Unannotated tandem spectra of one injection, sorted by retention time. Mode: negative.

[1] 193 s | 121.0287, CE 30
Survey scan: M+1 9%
(121.0287 100.0) (93.0336 5.7) (99.8529 3.6) (87.0661 3.3) (72.9147 3.3) (115.8546 3.2)

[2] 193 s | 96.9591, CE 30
(96.9591 100.0) (78.9579 61.6) (79.9562 5.4)

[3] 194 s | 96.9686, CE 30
(78.9579 100.0) (79.9563 7.9)

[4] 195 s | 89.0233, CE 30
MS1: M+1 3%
(89.0233 100.0) (71.0126 4.3) (78.6364 2.8) (64.1737 2.7) (78.6179 2.6) (86.3702 2.6) (70.4984 2.5) (64.1704 2.5) (60.3964 2.3) (64.0002 2.2)

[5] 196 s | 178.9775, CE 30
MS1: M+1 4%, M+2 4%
(134.9873 100.0) (90.9971 72.7) (178.9776 11.9) (104.9273 6.1) (165.0777 1.4) (135.9906 1.2)

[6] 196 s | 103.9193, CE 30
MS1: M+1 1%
(103.9193 100.0) (87.9242 11.7) (78.9557 2.6) (61.9871 2.6)

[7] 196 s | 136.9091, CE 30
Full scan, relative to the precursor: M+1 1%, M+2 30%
(92.9190 100.0) (93.0335 31.5) (87.9243 9.3) (108.0209 2.9) (63.8869 2.5) (62.0181 2.4) (51.9081 2.3) (58.9630 1.8)

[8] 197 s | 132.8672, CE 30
(132.8672 100.0) (115.0029 2.4) (85.9374 1.7) (93.0682 1.6) (68.9944 1.4) (79.0318 1.3)

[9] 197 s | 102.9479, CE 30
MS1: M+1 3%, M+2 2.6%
(87.9243 100.0) (59.0124 12.8) (92.6241 11.5) (80.4692 11.0) (57.0330 9.7)

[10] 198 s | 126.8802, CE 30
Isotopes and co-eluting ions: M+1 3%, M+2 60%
(126.8801 100.0) (83.0489 6.2) (58.9659 5.2) (65.9048 4.7)

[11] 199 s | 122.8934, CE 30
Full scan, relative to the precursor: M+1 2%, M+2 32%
(122.8933 100.0) (78.9969 77.6) (87.9242 22.1) (95.0129 18.0) (94.9921 13.7) (105.9351 11.4) (56.9503 8.4)

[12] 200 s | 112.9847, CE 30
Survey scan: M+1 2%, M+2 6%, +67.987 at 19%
(68.9946 100.0) (112.9847 3.3)

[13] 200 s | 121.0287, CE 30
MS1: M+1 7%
(121.0287 100.0) (93.0333 6.1) (50.9926 2.9)

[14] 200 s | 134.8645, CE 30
(134.8646 100.0) (90.9971 14.4) (90.9237 2.3) (61.9955 1.7) (101.0565 1.6)

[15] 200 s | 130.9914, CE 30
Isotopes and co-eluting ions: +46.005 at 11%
(61.9872 100.0) (102.9879 9.4) (85.0648 2.7) (86.9930 1.5) (74.9926 1.3) (124.0894 1.3)

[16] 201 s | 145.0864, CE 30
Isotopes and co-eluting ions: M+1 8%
(99.0806 100.0) (145.0865 33.5) (101.9510 21.2) (102.9221 17.2) (85.9288 9.9) (100.9523 6.8) (80.9639 2.1) (143.0711 1.8) (102.0553 1.5) (127.0763 1.4) (100.0836 1.3) (101.0598 1.2) (83.0489 1.2) (97.0648 1.2)

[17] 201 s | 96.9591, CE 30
(96.9591 100.0) (78.9579 54.9) (79.9562 4.4)

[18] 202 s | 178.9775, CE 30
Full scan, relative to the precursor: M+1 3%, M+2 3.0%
(134.9873 100.0) (90.9971 62.7) (178.9777 9.4) (104.9272 5.0) (135.9131 1.1)

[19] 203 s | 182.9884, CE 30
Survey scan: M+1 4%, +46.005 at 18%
(112.9847 100.0) (68.9946 59.2) (94.9160 10.4) (138.9642 7.2) (138.9061 5.2) (154.9602 4.2) (113.9881 1.2) (61.9870 1.0)

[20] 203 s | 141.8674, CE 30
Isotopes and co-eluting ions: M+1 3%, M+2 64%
(141.8675 100.0) (123.9014 21.5) (73.1723 4.7) (93.5786 4.6) (51.5745 4.1) (66.9504 3.9)

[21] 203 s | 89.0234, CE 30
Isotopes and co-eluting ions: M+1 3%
(89.0233 100.0) (71.0125 3.4) (68.8919 2.7) (74.2900 2.3) (66.1964 2.2) (51.8817 2.2) (67.1985 2.2)

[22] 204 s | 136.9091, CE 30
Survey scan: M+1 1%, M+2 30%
(92.9190 100.0) (93.0338 24.3) (108.0206 3.0) (87.9242 2.6)

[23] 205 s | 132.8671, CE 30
(132.8671 100.0) (68.9946 68.4) (112.9846 21.4) (66.0718 1.6) (67.9574 1.5) (99.9880 1.5)

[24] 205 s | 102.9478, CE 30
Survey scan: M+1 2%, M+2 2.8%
(87.9242 100.0) (59.0126 17.6) (60.4098 12.8) (71.8730 12.7) (96.8238 12.4) (95.2190 12.3)

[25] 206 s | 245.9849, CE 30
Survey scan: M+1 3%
(61.9871 100.0) (182.9550 7.8) (165.0836 3.1) (165.0295 2.6)

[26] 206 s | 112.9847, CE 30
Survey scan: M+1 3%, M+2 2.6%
(68.9946 100.0) (112.9847 4.0)

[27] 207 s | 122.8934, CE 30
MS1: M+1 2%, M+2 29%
(122.8935 100.0) (78.9970 76.9) (94.9918 37.2) (95.0129 17.2) (87.9244 12.7) (109.9268 9.6)

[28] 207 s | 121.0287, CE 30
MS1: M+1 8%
(121.0287 100.0) (93.0336 13.7) (99.0857 2.8) (86.0855 2.8) (61.9869 2.7) (68.9803 2.3)

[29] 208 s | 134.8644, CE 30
(134.8647 100.0) (90.9972 13.0) (90.9236 3.5) (68.9945 1.6) (130.0033 1.6) (79.9471 1.4)

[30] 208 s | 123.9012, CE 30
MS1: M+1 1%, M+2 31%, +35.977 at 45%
(87.9241 100.0) (105.9351 62.9) (123.9012 53.8) (78.9968 14.4)

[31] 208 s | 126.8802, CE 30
(126.8804 100.0) (61.0054 6.3) (78.0663 5.8) (65.9047 5.0)

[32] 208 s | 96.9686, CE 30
(78.9579 100.0) (79.9561 11.3)

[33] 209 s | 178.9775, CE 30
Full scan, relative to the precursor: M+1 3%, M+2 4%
(134.9872 100.0) (90.9971 69.7) (178.9776 11.2) (104.9272 4.5) (165.0818 1.4) (150.9537 1.3) (135.9913 1.2) (135.9124 1.1)

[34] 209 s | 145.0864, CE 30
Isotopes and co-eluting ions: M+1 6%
(99.0805 100.0) (145.0864 47.0) (102.9223 42.9) (101.9509 41.1) (85.9289 18.4) (100.9524 17.8) (80.9640 3.6) (101.0591 2.8) (100.0840 2.4)

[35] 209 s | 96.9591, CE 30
(96.9591 100.0) (78.9579 50.9) (79.9562 5.0)

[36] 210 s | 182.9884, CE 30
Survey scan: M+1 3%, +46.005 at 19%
(112.9847 100.0) (68.9946 54.9) (94.9159 2.4)

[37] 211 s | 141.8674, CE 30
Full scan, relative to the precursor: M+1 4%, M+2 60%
(141.8676 100.0) (123.9014 36.1) (92.8624 5.5) (50.9033 3.5)

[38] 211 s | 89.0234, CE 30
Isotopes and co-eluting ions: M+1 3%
(89.0234 100.0) (71.0124 2.7) (71.4588 2.3) (70.8695 2.2) (59.1132 2.1) (60.1214 1.8)

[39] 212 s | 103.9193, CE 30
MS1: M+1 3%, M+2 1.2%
(103.9193 100.0) (87.9242 5.2) (94.2409 2.7) (60.2312 2.5) (98.1285 2.4) (64.6715 2.1)

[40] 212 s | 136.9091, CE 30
(92.9189 100.0) (93.0333 21.9) (108.0208 4.0) (87.9244 3.5) (108.9369 3.3)

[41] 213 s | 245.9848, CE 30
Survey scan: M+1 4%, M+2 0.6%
(61.9871 100.0) (182.9542 2.2) (165.0827 1.8) (112.9852 1.2) (138.9641 1.2)

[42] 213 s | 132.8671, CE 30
(68.9945 100.0) (132.8671 40.7) (112.9846 31.6)

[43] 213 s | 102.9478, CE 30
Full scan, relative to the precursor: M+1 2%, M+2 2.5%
(87.9243 100.0) (61.9871 14.1) (59.0125 9.5) (74.0392 8.7)

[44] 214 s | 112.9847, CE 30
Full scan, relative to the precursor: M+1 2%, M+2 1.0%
(68.9946 100.0) (112.9848 4.1)

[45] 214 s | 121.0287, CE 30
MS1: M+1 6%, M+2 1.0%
(121.0287 100.0) (93.0336 8.6) (89.9770 4.1) (61.9871 3.8) (77.0385 3.5)

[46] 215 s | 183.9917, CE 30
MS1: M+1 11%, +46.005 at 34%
(68.9946 100.0) (112.9847 97.0) (113.9881 94.2) (69.9979 23.0) (57.9744 9.0) (140.9438 8.9) (114.9890 8.3) (156.9479 7.7) (61.9871 4.2) (78.9579 3.3) (165.0916 2.8) (155.9193 2.1) (164.2108 2.1) (111.9993 1.9) (92.0452 1.7)

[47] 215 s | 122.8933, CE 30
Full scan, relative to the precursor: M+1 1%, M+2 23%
(78.9969 100.0) (122.8930 74.4) (94.9917 60.3) (95.0129 22.5) (56.8930 11.8) (51.0250 11.4)

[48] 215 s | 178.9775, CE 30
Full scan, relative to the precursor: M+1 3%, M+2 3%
(134.9873 100.0) (90.9971 64.1) (178.9778 12.0) (104.9273 6.3) (150.9539 1.9) (122.9589 1.1) (165.0934 1.0)

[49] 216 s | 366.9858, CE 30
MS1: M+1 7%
(112.9847 100.0) (182.9887 40.0) (68.9945 26.7) (165.0865 4.6) (165.1439 3.6) (327.1780 3.5)

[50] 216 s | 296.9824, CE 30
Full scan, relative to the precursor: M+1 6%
(112.9847 100.0) (68.9945 60.6) (135.9125 5.0) (165.0840 5.0) (87.9243 3.9) (136.9096 3.5) (103.9185 3.2) (167.8841 2.8) (70.0432 2.7) (69.9586 2.3)

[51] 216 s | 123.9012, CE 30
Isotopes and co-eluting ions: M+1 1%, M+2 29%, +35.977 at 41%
(87.9242 100.0) (123.9015 22.1) (105.9348 21.2) (78.9970 16.5) (122.1450 12.4) (94.9919 11.5)

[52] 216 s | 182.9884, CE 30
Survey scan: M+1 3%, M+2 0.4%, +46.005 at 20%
(112.9847 100.0) (68.9945 62.2)

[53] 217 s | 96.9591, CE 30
(96.9591 100.0) (78.9579 52.0) (79.9563 5.7)

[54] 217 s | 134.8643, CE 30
(134.8646 100.0) (90.9970 10.5) (90.9234 2.8) (68.9944 2.0) (114.9739 1.7)

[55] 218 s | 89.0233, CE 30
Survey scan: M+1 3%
(89.0234 100.0) (74.8433 2.2) (85.9236 2.1) (52.2715 2.0)

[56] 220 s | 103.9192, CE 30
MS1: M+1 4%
(103.9193 100.0) (87.9241 5.9) (82.1516 2.5) (58.3916 2.2) (67.1651 2.2) (53.1897 2.2)

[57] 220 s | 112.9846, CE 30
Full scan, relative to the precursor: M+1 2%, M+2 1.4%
(68.9946 100.0) (112.9846 2.8)

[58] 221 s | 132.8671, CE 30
(68.9946 100.0) (132.8671 50.4) (112.9847 35.2) (115.0031 1.2) (119.9700 1.0)

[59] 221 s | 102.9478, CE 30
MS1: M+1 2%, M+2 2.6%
(87.9244 100.0) (59.0126 16.3) (82.0105 14.8)

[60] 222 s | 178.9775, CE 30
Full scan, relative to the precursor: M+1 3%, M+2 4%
(134.9872 100.0) (90.9971 76.1) (178.9778 10.2) (104.9271 7.4) (150.9538 1.7) (135.9910 1.5) (165.0952 1.0)

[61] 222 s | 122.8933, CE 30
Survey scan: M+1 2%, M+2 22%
(78.9970 100.0) (122.8931 92.3) (95.0127 27.9) (87.9239 20.2) (94.9918 12.8) (103.9463 11.6)

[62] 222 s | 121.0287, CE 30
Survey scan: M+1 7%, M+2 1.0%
(121.0286 100.0) (93.0336 5.8) (97.4400 3.3) (89.4095 3.2) (61.9871 3.2) (55.5767 2.9)

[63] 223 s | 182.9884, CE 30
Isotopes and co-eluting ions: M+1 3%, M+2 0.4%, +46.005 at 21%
(112.9847 100.0) (68.9945 60.5) (94.9160 3.4) (138.9641 1.1) (132.9909 1.0)

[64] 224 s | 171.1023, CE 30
(126.8802 100.0) (124.8905 34.0) (171.1024 28.0) (61.9871 6.4) (165.0712 3.3) (127.8807 2.7) (127.1118 2.1) (126.9554 2.1) (125.0965 1.3) (165.0464 1.3) (127.0766 1.2) (82.9652 1.1)

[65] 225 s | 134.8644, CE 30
(134.8647 100.0) (90.9971 11.5) (90.9234 6.0) (91.9800 1.6) (118.0297 1.4) (63.8886 1.2)

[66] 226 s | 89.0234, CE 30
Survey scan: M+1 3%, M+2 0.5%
(89.0233 100.0) (67.8513 3.0) (76.1996 2.4) (55.9998 2.3)

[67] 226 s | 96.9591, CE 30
(96.9591 100.0) (78.9579 47.0) (79.9563 4.5)

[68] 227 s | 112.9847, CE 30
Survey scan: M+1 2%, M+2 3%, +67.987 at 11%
(68.9946 100.0) (112.9846 3.0)

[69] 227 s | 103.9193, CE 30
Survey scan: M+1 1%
(103.9193 100.0) (87.9240 5.7) (61.9870 3.5) (81.5267 3.1) (93.8202 3.0) (81.7073 2.4) (60.3656 2.3)

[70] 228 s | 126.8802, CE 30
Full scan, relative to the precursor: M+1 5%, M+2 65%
(126.8802 100.0) (89.6170 6.9) (78.4739 6.7) (89.4060 6.7) (96.2471 6.4) (62.0507 5.3)

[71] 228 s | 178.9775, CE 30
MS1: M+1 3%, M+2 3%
(134.9872 100.0) (90.9971 63.4) (178.9778 9.7) (104.9272 5.1) (103.9197 1.0)

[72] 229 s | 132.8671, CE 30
(132.8671 100.0) (68.9945 41.2) (112.9844 10.6) (115.0027 3.1) (61.9870 1.7) (114.8830 1.6) (87.9845 1.4)

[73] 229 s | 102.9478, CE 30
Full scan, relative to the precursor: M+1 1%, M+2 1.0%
(87.9241 100.0) (59.0126 20.4) (86.0561 14.3) (57.0384 10.8)

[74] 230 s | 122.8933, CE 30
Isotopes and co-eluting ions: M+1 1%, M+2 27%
(122.8933 100.0) (78.9971 78.8) (94.9921 45.9) (87.9242 23.3) (95.0124 15.9) (59.0038 7.2)

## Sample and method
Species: Homo sapiens
Acquired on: Thermo Q Exactive Orbitrap
Preparation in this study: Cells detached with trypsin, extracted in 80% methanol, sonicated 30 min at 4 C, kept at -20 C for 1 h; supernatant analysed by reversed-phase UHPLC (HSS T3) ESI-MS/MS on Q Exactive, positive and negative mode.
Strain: T24 bladder cancer cell line
Material: cultured cells
Time: 24 h
Method: negative mode, reversed phase
Sample: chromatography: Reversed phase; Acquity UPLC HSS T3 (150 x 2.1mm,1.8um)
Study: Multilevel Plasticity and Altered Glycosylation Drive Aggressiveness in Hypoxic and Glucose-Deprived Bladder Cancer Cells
